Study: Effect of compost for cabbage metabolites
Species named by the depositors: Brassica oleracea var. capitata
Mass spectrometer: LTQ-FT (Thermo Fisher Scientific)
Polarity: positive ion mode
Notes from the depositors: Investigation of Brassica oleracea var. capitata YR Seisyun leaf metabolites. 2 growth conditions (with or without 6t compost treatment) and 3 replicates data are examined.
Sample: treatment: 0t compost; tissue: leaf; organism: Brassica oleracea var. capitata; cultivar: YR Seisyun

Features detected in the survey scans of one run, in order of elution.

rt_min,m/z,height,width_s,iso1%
0.14,265.954,2.4e4,10,-
0.14,311.991,8.9e3,11,-
0.17,236.184,2.9e4,68,-
0.17,304.643,2.6e4,11,-
0.17,380.032,1.5e4,16,-
0.17,304.646,7.9e3,55,-
0.17,311.999,7.4e3,7,-
0.17,155.000,5.3e3,11,-
0.19,265.954,1.8e4,8,-
0.35,310.004,4.8e3,14,-
0.53,154.000,6.3e3,37,-
0.64,380.032,1.1e4,13,-
0.64,312.998,9.0e3,14,-
0.67,1123.717,1.5e4,19,-
0.71,309.004,2.3e4,13,-
0.74,378.035,3.6e4,19,17
0.74,311.001,2.7e4,14,-
0.74,1101.617,1.0e4,25,57
0.77,235.179,2.9e4,37,13
0.88,267.951,1.9e4,29,-
0.95,380.032,1.0e4,11,-
0.95,312.998,8.7e3,16,-
0.98,304.646,6.0e3,25,-
1.01,311.988,5.8e3,121,-
1.03,609.269,3.3e4,43,-
1.03,153.998,4.2e3,36,-
1.03,1495.837,4.2e3,70,-
1.06,236.184,1.9e4,10,-
1.06,312.998,7.3e3,7,-
1.09,309.004,2.4e4,13,8
1.12,380.032,1.1e4,11,-
1.15,307.989,4.6e3,13,-
1.19,311.001,3.2e4,16,-
1.19,236.184,2.3e4,8,-
1.19,267.951,2.0e4,22,-
1.19,312.998,1.1e4,22,-
1.22,309.004,3.0e4,20,-
1.25,236.184,2.7e4,30,-
1.25,265.954,2.0e4,51,-
1.25,304.646,5.9e3,24,-
